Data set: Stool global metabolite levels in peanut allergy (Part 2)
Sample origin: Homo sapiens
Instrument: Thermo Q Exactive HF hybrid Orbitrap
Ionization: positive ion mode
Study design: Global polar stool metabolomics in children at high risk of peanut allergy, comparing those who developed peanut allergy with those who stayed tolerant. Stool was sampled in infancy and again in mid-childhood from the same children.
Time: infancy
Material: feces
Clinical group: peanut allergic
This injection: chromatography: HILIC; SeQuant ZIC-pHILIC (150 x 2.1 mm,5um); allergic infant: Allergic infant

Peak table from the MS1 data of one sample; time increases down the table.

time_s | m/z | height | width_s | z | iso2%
370 | 435.255 | 2.5e5 | 17 | - | -
370 | 435.250 | 2.4e5 | 21 | - | -
370 | 174.059 | 1.4e5 | 16 | - | -
370 | 238.071 | 1.1e5 | 10 | - | -
370 | 222.098 | 1.1e5 | 17 | - | -
370 | 209.065 | 1.1e5 | 7 | - | -
370 | 148.043 | 1.1e5 | 23 | - | -
371 | 233.112 | 4.3e5 | 20 | - | -
371 | 241.115 | 3.3e5 | 41 | - | -
371 | 262.117 | 3.1e5 | 21 | - | -
371 | 218.103 | 2.0e5 | 8 | - | -
371 | 577.339 | 1.6e5 | 36 | - | -
373 | 258.107 | 5.9e5 | 30 | 1 | -
373 | 351.178 | 3.7e5 | 28 | - | -
373 | 266.159 | 3.6e5 | 30 | 2 | -
373 | 142.087 | 2.7e5 | 14 | - | -
373 | 146.981 | 1.9e5 | 29 | - | -
373 | 134.028 | 1.9e5 | 12 | - | -
373 | 248.113 | 1.9e5 | 21 | - | -
373 | 300.157 | 1.8e5 | 34 | - | -
373 | 263.123 | 1.7e5 | 14 | - | -
373 | 156.066 | 1.5e5 | 18 | - | -
373 | 90.092 | 1.3e5 | 9 | - | -
373 | 209.103 | 1.0e5 | 14 | - | -
374 | 159.066 | 4.0e5 | 24 | - | -
374 | 105.075 | 3.5e5 | 17 | - | -
374 | 222.080 | 2.8e5 | 34 | - | -
374 | 262.120 | 2.5e5 | 27 | - | -
374 | 202.108 | 2.3e5 | 12 | - | -
374 | 381.225 | 1.8e5 | 23 | - | -
374 | 194.065 | 1.7e5 | 16 | - | -
374 | 124.040 | 1.6e5 | 9 | - | -
374 | 184.095 | 1.5e5 | 14 | - | -
374 | 282.141 | 1.5e5 | 13 | - | -
374 | 380.237 | 1.4e5 | 10 | - | -
374 | 99.056 | 1.4e5 | 10 | - | -
374 | 254.158 | 1.4e5 | 14 | - | -
374 | 321.203 | 1.4e5 | 16 | - | -
374 | 678.386 | 1.1e5 | 52 | - | -
374 | 232.118 | 1.1e5 | 9 | - | -
374 | 305.125 | 1.0e5 | 7 | - | -
374 | 191.103 | 9.9e4 | 13 | - | -
375 | 258.109 | 5.6e5 | 31 | - | -
375 | 187.083 | 5.3e5 | 7 | - | -
375 | 351.174 | 5.1e5 | 27 | - | -
375 | 164.119 | 4.4e5 | 17 | - | -
375 | 735.404 | 3.2e5 | 34 | - | -
375 | 212.104 | 2.8e5 | 14 | - | -
375 | 169.061 | 2.2e5 | 11 | - | -
375 | 434.242 | 2.0e5 | 15 | - | -
375 | 282.144 | 1.8e5 | 7 | - | -
375 | 321.200 | 1.8e5 | 7 | - | -
375 | 339.693 | 1.8e5 | 35 | - | -
375 | 170.093 | 1.7e5 | 10 | - | -
375 | 678.379 | 1.6e5 | 34 | - | -
375 | 263.124 | 1.5e5 | 11 | - | -
375 | 126.092 | 1.4e5 | 11 | - | -
375 | 186.077 | 1.4e5 | 11 | - | -
375 | 279.102 | 1.3e5 | 20 | - | -
375 | 214.092 | 1.2e5 | 15 | - | -
375 | 479.277 | 1.2e5 | 13 | - | -
375 | 84.045 | 1.2e5 | 23 | - | -
375 | 74.024 | 1.0e5 | 10 | - | -
375 | 350.120 | 9.9e4 | 10 | - | -
377 | 230.101 | 2.7e5 | 19 | - | -
377 | 126.055 | 2.6e5 | 14 | - | -
377 | 577.332 | 2.2e5 | 14 | - | -
377 | 112.051 | 2.1e5 | 14 | - | -
377 | 310.178 | 1.8e5 | 21 | - | -
377 | 132.102 | 1.8e5 | 10 | - | -
377 | 757.389 | 1.7e5 | 13 | - | -
377 | 164.067 | 1.5e5 | 16 | - | -
377 | 235.076 | 1.3e5 | 11 | - | -
378 | 266.157 | 4.7e5 | 16 | - | -
378 | 203.103 | 2.8e5 | 13 | - | -
378 | 229.119 | 2.2e5 | 7 | - | -
378 | 266.153 | 2.2e5 | 10 | - | -
378 | 280.140 | 1.9e5 | 23 | - | -
378 | 266.650 | 1.3e5 | 14 | - | -
378 | 121.778 | 1.3e5 | 9 | - | -
378 | 86.358 | 1.1e5 | 6 | - | -
378 | 253.119 | 1.1e5 | 9 | - | -
378 | 497.186 | 1.1e5 | 13 | - | -
378 | 457.236 | 1.0e5 | 19 | - | -
379 | 163.110 | 5.5e5 | 25 | - | -
379 | 310.174 | 2.8e5 | 20 | - | -
379 | 346.224 | 2.2e5 | 11 | - | -
379 | 162.187 | 2.0e5 | 23 | - | -
379 | 757.383 | 2.0e5 | 17 | - | -
379 | 283.139 | 1.9e5 | 24 | - | -
379 | 253.149 | 1.9e5 | 25 | - | -
379 | 192.087 | 1.9e5 | 8 | - | -
379 | 368.205 | 1.6e5 | 11 | - | -
379 | 130.087 | 1.6e5 | 8 | - | -
379 | 268.128 | 1.5e5 | 10 | - | -
379 | 700.362 | 1.4e5 | 5 | - | -
379 | 135.715 | 1.4e5 | 7 | - | -
379 | 256.636 | 1.3e5 | 14 | - | -
379 | 123.041 | 1.1e5 | 13 | - | -
379 | 204.124 | 1.0e5 | 10 | - | -
381 | 328.140 | 7.5e5 | 35 | - | -
381 | 312.190 | 4.2e5 | 46 | - | -
381 | 230.103 | 3.6e5 | 26 | - | -
381 | 290.172 | 1.7e5 | 46 | - | -
381 | 302.161 | 1.7e5 | 19 | - | -
381 | 323.218 | 1.6e5 | 11 | - | -
381 | 177.089 | 1.6e5 | 5 | - | -
381 | 162.603 | 1.5e5 | 18 | - | -
382 | 135.685 | 4.9e5 | 9 | 3 | -
382 | 273.146 | 4.8e5 | 25 | 1 | -
382 | 266.122 | 4.7e5 | 20 | - | -
382 | 266.125 | 4.6e5 | 18 | - | -
382 | 233.114 | 4.4e5 | 33 | - | -
382 | 355.170 | 3.6e5 | 9 | - | -
382 | 161.623 | 3.5e5 | 12 | - | -
382 | 266.148 | 3.3e5 | 23 | - | -
382 | 346.221 | 2.6e5 | 26 | - | -
382 | 188.092 | 2.2e5 | 13 | - | -
382 | 381.221 | 2.1e5 | 16 | - | -
382 | 332.144 | 1.9e5 | 16 | - | -
382 | 146.060 | 1.6e5 | 10 | - | -
382 | 199.083 | 1.6e5 | 13 | - | -
382 | 136.084 | 1.5e5 | 10 | - | -
382 | 241.102 | 1.5e5 | 13 | - | -
382 | 117.111 | 1.5e5 | 13 | - | -
382 | 378.222 | 1.4e5 | 11 | - | -
382 | 74.024 | 1.4e5 | 13 | - | -
382 | 216.123 | 1.4e5 | 9 | - | -
382 | 136.103 | 1.4e5 | 8 | - | -
382 | 136.024 | 1.2e5 | 11 | - | -
384 | 193.097 | 7.9e5 | 11 | - | -
384 | 529.296 | 7.6e5 | 17 | 1 | -
384 | 171.149 | 5.0e5 | 50 | - | -
384 | 241.117 | 4.9e5 | 30 | - | -
384 | 242.101 | 3.4e5 | 9 | - | -
384 | 298.169 | 2.7e5 | 10 | - | -
384 | 530.295 | 2.6e5 | 42 | - | -
384 | 145.050 | 2.2e5 | 14 | - | -
384 | 204.087 | 2.1e5 | 13 | - | -
384 | 208.061 | 2.0e5 | 10 | - | -
384 | 126.056 | 2.0e5 | 8 | - | -
384 | 475.205 | 1.9e5 | 38 | - | -
384 | 162.038 | 1.9e5 | 23 | - | -
384 | 302.158 | 1.8e5 | 25 | - | -
384 | 195.636 | 1.7e5 | 27 | - | -
384 | 267.122 | 1.7e5 | 17 | - | -
384 | 302.195 | 1.6e5 | 6 | - | -
384 | 207.087 | 1.5e5 | 13 | - | -
384 | 346.150 | 1.5e5 | 7 | - | -
384 | 207.024 | 1.5e5 | 13 | - | -
384 | 286.138 | 1.3e5 | 10 | - | -
384 | 285.132 | 1.3e5 | 10 | - | -
385 | 152.128 | 4.1e5 | 31 | - | -
385 | 136.005 | 3.8e5 | 15 | - | -
385 | 132.102 | 3.2e5 | 15 | - | -
385 | 231.112 | 2.6e5 | 25 | - | -
385 | 254.159 | 1.8e5 | 19 | - | -
385 | 306.147 | 1.7e5 | 9 | - | -
385 | 234.079 | 1.6e5 | 7 | - | -
387 | 132.066 | 5.5e5 | 10 | - | -
387 | 266.149 | 3.9e5 | 7 | - | -
387 | 355.174 | 3.2e5 | 18 | - | -
387 | 135.687 | 2.8e5 | 10 | - | -
387 | 136.439 | 2.6e5 | 10 | - | -
387 | 193.072 | 2.4e5 | 13 | - | -
387 | 135.715 | 1.9e5 | 12 | - | -
387 | 119.036 | 1.7e5 | 12 | - | -
388 | 220.138 | 6.2e5 | 10 | - | -
388 | 114.044 | 5.3e5 | 7 | - | -
388 | 312.193 | 3.8e5 | 69 | - | -
388 | 173.100 | 3.3e5 | 28 | - | -
388 | 139.018 | 2.7e5 | 29 | - | -
388 | 148.097 | 2.4e5 | 10 | - | -
388 | 172.080 | 2.3e5 | 16 | - | -
388 | 329.141 | 2.2e5 | 6 | - | -
388 | 227.104 | 1.6e5 | 6 | - | -
388 | 440.728 | 1.5e5 | 8 | - | -
388 | 248.113 | 1.4e5 | 25 | - | -
389 | 190.108 | 6.8e5 | 9 | - | -
389 | 193.098 | 6.7e5 | 12 | - | -
389 | 273.143 | 5.6e5 | 30 | - | -
389 | 127.039 | 4.7e5 | 22 | - | -
389 | 151.116 | 3.8e5 | 19 | - | -
389 | 136.119 | 3.6e5 | 20 | - | -
389 | 145.050 | 3.5e5 | 12 | - | -
389 | 130.086 | 2.6e5 | 16 | - | -
389 | 301.128 | 2.2e5 | 8 | - | -
389 | 146.060 | 2.0e5 | 9 | - | -
389 | 126.091 | 1.8e5 | 16 | - | -
389 | 344.228 | 1.4e5 | 12 | - | -
389 | 252.243 | 1.0e5 | 27 | - | -
391 | 182.048 | 7.5e5 | 12 | - | -
391 | 171.113 | 4.5e5 | 13 | - | -
391 | 231.114 | 4.4e5 | 18 | - | -
391 | 147.085 | 4.4e5 | 7 | - | -
391 | 136.079 | 3.2e5 | 16 | - | -
391 | 177.089 | 2.8e5 | 12 | - | -
391 | 119.035 | 2.4e5 | 12 | - | -
391 | 317.170 | 2.4e5 | 9 | - | -
391 | 376.178 | 2.0e5 | 10 | - | -
